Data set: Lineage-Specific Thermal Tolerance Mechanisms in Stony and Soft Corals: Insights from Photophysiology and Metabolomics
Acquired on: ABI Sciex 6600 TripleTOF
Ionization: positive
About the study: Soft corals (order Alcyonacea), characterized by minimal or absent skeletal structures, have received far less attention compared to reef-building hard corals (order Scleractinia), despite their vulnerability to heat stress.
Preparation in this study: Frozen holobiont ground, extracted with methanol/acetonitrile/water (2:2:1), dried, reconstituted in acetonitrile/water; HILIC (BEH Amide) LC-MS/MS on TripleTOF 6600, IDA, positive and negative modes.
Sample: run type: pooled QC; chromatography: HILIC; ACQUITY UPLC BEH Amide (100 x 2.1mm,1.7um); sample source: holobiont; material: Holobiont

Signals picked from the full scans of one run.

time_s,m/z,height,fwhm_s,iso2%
313,116.071,4.2e6,7,-
313,135.067,2.0e6,9,-
313,140.093,1.3e6,34,-
314,196.133,3.7e6,4,-
314,84.056,3.3e6,44,-
314,206.113,2.1e6,7,-
314,102.055,1.9e6,7,-
314,161.082,1.8e6,39,-
314,114.066,1.8e6,46,-
314,240.159,1.1e6,4,-
314,82.065,1.1e7,5,-
314,212.128,7.6e6,4,-
314,110.071,4.2e6,30,-
314,136.087,1.9e6,38,-
314,180.978,1.2e6,5,-
314,262.981,1.1e6,6,-
314,245.114,9.9e5,4,-
315,98.071,6.2e6,24,-
315,165.058,5.2e6,3,-
315,144.066,5.0e6,9,-
315,177.066,3.4e6,10,-
315,126.066,1.4e6,40,-
315,168.077,1.1e6,4,-
315,141.077,1.0e6,17,-
315,233.113,9.5e5,4,-
316,99.055,5.2e6,49,-
316,178.107,4.5e6,4,-
316,96.056,3.2e6,7,-
316,163.073,2.4e6,9,-
316,117.066,1.9e6,7,-
316,138.066,1.6e6,20,-
316,160.111,1.1e6,9,-
316,200.093,1.0e6,3,-
316,230.140,9.8e5,3,-
316,170.117,9.6e5,4,-
316,125.071,8.2e6,3,-
316,84.081,6.2e6,4,-
316,120.102,3.2e6,11,-
316,256.154,2.4e6,4,-
316,192.102,2.1e6,4,-
316,285.192,1.8e6,5,-
316,247.004,1.5e6,7,-
316,175.098,1.4e6,36,-
317,225.123,7.4e6,3,-
317,189.123,5.3e6,3,-
317,200.128,4.8e6,5,-
317,164.128,4.3e6,26,-
317,109.076,2.8e6,17,-
317,218.150,2.6e6,3,-
317,85.076,1.7e6,30,-
317,149.063,1.4e6,3,-
317,140.082,1.4e6,20,-
317,130.050,1.2e6,4,-
317,184.072,1.1e6,7,-
318,125.071,1.5e7,3,-
318,186.089,1.1e7,4,-
318,216.098,1.0e7,4,-
318,102.091,7.6e6,3,-
318,163.110,6.8e6,3,-
318,154.074,3.0e6,3,-
318,141.102,2.4e6,3,-
318,224.058,4.6e6,3,-
318,182.117,1.1e6,6,-
319,101.079,1.4e7,3,-
319,146.072,6.5e6,5,-
319,481.313,2.2e6,3,-
319,342.172,1.0e6,6,-
320,185.062,1.8e6,9,-
320,184.094,1.5e6,4,-
320,73.076,1.1e6,40,-
320,230.082,1.4e7,3,-
320,498.178,9.1e6,4,31
320,474.176,7.4e6,4,-
320,625.242,6.3e6,4,42
320,208.100,5.7e6,3,-
320,351.101,4.8e6,5,-
320,502.149,4.4e6,4,20
320,329.102,4.3e6,5,-
320,198.053,3.9e6,7,-
320,149.027,3.1e6,4,-
320,409.014,2.3e6,5,-
320,198.112,2.3e6,6,-
320,663.200,2.1e6,4,-
320,246.056,2.0e6,3,-
320,480.165,2.0e6,3,-
320,148.097,1.6e6,3,-
320,329.057,1.6e6,5,-
320,814.278,1.4e6,3,-
320,96.081,1.2e6,10,-
320,669.207,1.1e6,3,-
320,370.128,1.1e6,5,-
320,166.084,1.1e6,3,-
321,98.096,1.2e7,5,-
321,168.063,1.0e7,11,-
321,480.182,6.0e6,4,-
321,647.224,4.9e6,3,44
321,351.083,4.5e6,5,-
321,233.113,4.0e6,5,-
321,329.119,3.8e6,5,-
321,641.218,3.6e6,3,-
321,496.144,3.2e6,4,-
321,72.081,2.9e6,13,-
321,80.050,2.5e6,12,-
321,183.113,2.0e6,5,-
321,422.151,1.9e6,3,-
321,481.168,1.4e6,3,-
321,438.128,1.4e6,3,-
321,438.158,1.3e6,4,-
321,514.155,1.3e6,4,-
322,190.045,8.6e6,7,-
322,147.078,7.2e6,10,-
322,303.155,7.1e6,4,-
322,183.149,2.2e6,5,-
322,423.137,1.6e6,6,-
322,301.139,1.6e6,7,-
322,218.139,1.3e6,10,-
322,101.073,1.3e6,5,-
322,118.086,8.4e6,15,-
322,114.091,8.0e6,7,-
322,502.164,2.8e6,5,-
322,219.097,1.9e6,13,-
322,518.141,1.6e6,5,-
322,142.086,1.6e6,7,-
322,437.153,1.2e6,8,-
323,124.087,3.8e6,74,-
323,244.049,2.8e6,10,-
324,196.133,1.0e7,5,-
324,132.077,7.1e6,4,-
324,98.060,2.9e6,10,-
324,142.050,9.9e5,5,-
324,171.063,2.4e6,4,-
324,298.137,1.7e6,6,-
324,329.171,1.1e6,14,-
325,274.105,6.1e6,4,-
325,190.107,5.0e6,6,-
325,276.155,1.7e6,3,-
325,340.123,1.7e6,3,-
325,237.146,1.2e6,4,-
326,118.086,1.0e7,6,-
326,194.117,7.6e6,9,-
326,254.161,3.4e6,11,-
326,183.062,3.4e6,5,-
326,172.097,1.1e6,9,-
326,168.077,9.9e5,14,-
326,148.043,6.9e6,5,-
326,160.088,3.6e6,18,-
326,201.123,1.9e6,5,-
326,164.093,1.9e6,40,-
326,182.092,1.9e6,12,-
326,201.087,1.8e6,25,-
326,186.112,1.8e6,5,-
326,100.072,1.2e6,4,-
326,177.113,1.2e6,25,-
327,101.079,1.1e7,10,-
327,250.054,2.4e6,16,-
328,291.130,7.2e6,9,-
328,76.076,6.6e6,4,-
328,244.166,2.7e6,4,-
328,114.103,1.5e6,10,-
328,272.036,1.4e6,15,-
328,136.062,1.1e6,37,-
328,311.183,1.1e6,3,-
328,127.087,1.0e6,32,-
328,665.267,5.0e6,3,-
328,160.133,3.8e6,4,-
328,679.282,3.4e6,3,-
328,306.155,2.9e6,5,-
328,162.084,2.6e6,15,-
328,554.235,1.9e6,3,-
328,377.138,1.8e6,11,-
328,215.139,1.6e6,5,-
328,127.073,1.5e6,22,-
328,549.219,1.2e6,13,-
328,173.128,1.1e6,7,-
328,174.077,1.1e6,25,-
328,127.062,1.0e6,30,-
329,152.074,1.0e7,3,-
329,183.076,2.7e6,5,-
329,137.082,1.3e6,19,-
329,158.165,1.3e6,33,-
329,258.109,1.0e6,5,-
330,182.117,3.5e6,4,-
330,196.097,1.8e6,4,-
330,155.068,9.9e5,17,-
330,117.055,1.3e7,3,-
330,177.126,7.4e6,4,-
330,99.055,5.2e6,6,-
330,292.114,3.3e6,7,-
330,71.050,1.2e6,3,-
330,112.051,1.1e6,22,-
330,165.113,9.8e5,26,-
331,143.082,9.5e6,4,-
331,173.092,6.3e6,5,-
331,258.145,2.0e6,4,-
331,181.097,1.6e6,7,-
331,229.168,1.5e6,4,-
331,252.144,1.4e6,4,-
331,123.067,1.4e6,19,-
331,384.176,1.3e6,13,-
331,199.098,9.6e5,11,-
332,88.076,4.3e6,20,-
332,175.108,3.0e6,5,-
332,125.082,3.3e6,45,-
332,102.066,2.0e6,13,-
332,141.066,1.5e6,8,-
332,247.004,1.0e6,9,-
333,114.091,7.1e6,7,-
333,162.067,3.4e6,14,-
333,104.071,2.9e6,5,-
333,186.077,1.4e6,13,-
333,177.077,1.2e6,34,-
334,120.066,8.8e6,3,-
334,365.105,8.7e6,3,-
334,126.077,8.6e6,22,-
334,122.071,5.6e6,24,-
334,112.062,3.8e6,16,-
334,232.110,3.0e6,5,-
334,234.121,2.5e6,3,-
334,162.069,2.3e6,4,-
334,172.084,1.3e6,7,-
334,96.044,1.3e6,26,-
334,177.088,1.2e6,24,-
334,214.155,1.1e6,5,-
334,97.040,1.1e6,34,-
334,176.082,1.0e6,22,-
334,172.133,1.0e7,5,-
334,99.055,5.9e6,6,-
334,212.139,3.2e6,4,-
334,381.079,2.3e6,3,-
335,129.066,3.3e6,5,-
335,248.139,3.0e6,7,-
335,111.055,2.7e6,28,-
335,230.114,2.1e6,4,-
335,145.108,1.6e6,6,-
335,165.077,9.9e5,24,-
336,250.095,1.1e7,4,-
336,99.067,1.5e6,23,-
336,165.088,1.4e6,15,-
336,285.144,1.3e6,5,-
336,162.089,1.1e6,6,-
336,170.118,1.3e7,4,-
336,83.060,7.9e6,47,-
336,118.086,7.2e6,11,-
336,288.131,6.7e6,3,-
336,131.082,5.3e6,17,-
336,110.071,4.1e6,17,-
336,344.218,4.0e6,4,-
336,439.111,3.3e6,3,-
336,244.142,2.8e6,4,-
336,243.098,2.8e6,4,-
336,341.110,2.8e6,3,-
336,75.789,1.9e6,4,-
336,199.108,1.6e6,3,-
336,202.030,1.4e6,12,-
336,295.153,1.2e6,5,-
336,186.101,1.0e6,5,-
337,122.071,5.2e6,13,-
337,74.060,3.8e6,79,-
337,172.097,2.2e6,3,-
337,138.066,1.5e6,16,-
337,201.035,1.4e6,9,-
337,221.993,1.3e6,5,-
337,208.100,1.3e6,3,-
337,200.093,1.2e6,28,-
337,264.134,9.6e5,4,-
338,278.952,2.8e6,22,-
338,217.154,2.4e6,4,-
338,187.144,1.6e6,4,-
338,703.222,1.5e6,7,-
338,454.110,1.2e6,11,-
338,587.176,1.1e6,3,-
338,298.813,1.0e6,13,-
338,186.112,3.3e6,9,-
339,201.123,8.2e6,3,-
339,627.153,7.8e6,3,12
339,131.129,1.9e6,28,-
339,103.050,1.3e6,21,-
339,160.108,1.1e6,9,-
339,198.053,1.5e7,12,9
339,94.930,1.2e7,5,-
339,198.112,8.7e6,3,-
339,99.055,4.5e6,2,-
339,160.090,1.8e6,5,-
339,578.175,1.3e6,12,-
340,114.091,4.8e6,3,-
340,592.610,1.5e6,6,-
340,228.123,1.4e6,5,-
340,214.108,1.2e6,31,-
341,176.092,7.8e6,4,-
341,370.754,4.8e6,7,-
341,452.700,4.2e6,7,-
341,316.785,2.4e6,7,-
341,454.698,2.3e6,7,-
341,510.664,1.5e6,7,-
341,180.871,9.9e5,7,-
341,646.578,9.8e5,5,-
341,289.139,7.8e6,5,-
341,508.666,2.5e6,7,-
341,96.928,2.1e6,6,-
341,372.752,2.0e6,7,-
341,412.764,1.7e6,7,-
341,157.097,1.4e6,4,-
342,314.787,6.2e6,7,-
342,90.055,4.2e6,3,-
342,112.062,3.1e6,8,-
342,590.612,1.7e6,7,-
342,251.123,1.5e6,3,-
342,550.676,1.4e6,6,-
342,133.074,1.2e6,4,-
342,215.139,1.1e6,3,-
343,227.139,1.6e6,4,-
343,135.047,1.3e7,4,-
343,197.129,2.2e6,3,-
343,182.058,2.0e6,4,-
343,146.165,1.1e6,28,-
344,121.089,1.1e7,4,-
344,99.055,4.9e6,7,-
344,167.083,4.5e6,4,-
344,120.081,2.7e6,3,-
344,148.076,2.7e6,4,-
344,212.128,2.1e6,5,-
344,244.129,1.9e6,5,-
344,210.112,1.6e6,5,-
344,106.065,1.4e6,4,-
344,272.161,1.3e6,3,-
344,354.780,1.2e6,7,-
344,115.050,1.2e6,26,-
344,190.118,1.1e6,11,-
345,85.051,1.4e6,5,-
345,184.133,2.7e6,5,-
345,376.929,2.3e6,15,-
345,338.126,1.2e6,10,-
345,187.098,1.2e6,13,-
346,226.119,6.2e6,3,-
346,160.901,3.9e6,17,-
346,186.087,1.8e6,3,-
346,186.123,1.6e6,3,-
346,292.139,1.5e6,4,-
346,142.086,1.3e6,5,-
346,166.052,1.2e6,7,-
346,436.726,1.2e6,11,-
347,182.118,4.2e6,4,-
347,540.219,2.8e6,4,-
347,665.267,2.0e6,3,-
347,347.208,1.8e6,8,-
347,196.097,1.8e6,5,-
347,104.107,1.6e7,14,-
347,190.144,1.7e6,3,-
347,453.127,1.7e6,6,-
348,133.099,9.0e6,4,-
348,170.058,8.8e6,3,-
348,117.055,4.4e6,5,-
349,102.091,1.5e7,3,-
349,163.110,7.2e6,2,-
349,179.074,7.2e6,5,-
349,85.028,7.2e6,5,-
349,200.068,1.9e6,3,-
349,196.133,1.5e6,5,-
349,139.098,1.0e6,15,-
350,163.110,1.2e7,3,-
351,107.073,4.0e6,4,-
351,203.139,3.5e6,3,-
351,170.118,2.2e6,5,-
351,209.103,1.7e6,5,-
351,191.073,3.8e6,3,-
353,209.092,8.2e6,4,-
353,285.067,2.4e6,4,-
353,110.060,1.2e6,13,-
353,227.102,7.4e6,5,-
353,184.084,6.8e6,4,-
353,199.107,6.5e6,4,-
353,185.092,6.1e6,5,-
353,199.071,3.9e6,4,-
353,197.092,3.7e6,4,-
353,267.096,3.3e6,4,-
353,134.071,2.6e6,17,-
353,200.116,2.1e6,3,-
353,130.098,1.5e6,11,-
354,137.071,2.7e6,4,-
354,183.076,2.0e6,6,-
354,163.087,1.9e6,5,-
354,146.085,1.8e6,5,-
355,161.063,1.4e7,3,-
355,159.076,1.1e7,5,-
355,160.133,3.9e6,4,-
355,112.062,2.9e6,10,-
355,187.098,1.6e6,13,-
355,245.185,6.1e6,3,-
355,114.091,5.6e6,20,-
355,163.098,2.3e6,19,-
355,197.069,1.7e6,2,-
355,201.123,1.7e6,4,-
355,195.076,1.6e6,3,-
355,162.072,1.5e6,4,-
355,177.077,1.4e6,13,-
356,83.060,7.2e6,24,-
356,130.050,4.3e6,4,-
356,439.111,3.0e6,2,-
356,383.145,2.0e6,2,-
356,415.172,1.7e6,3,-
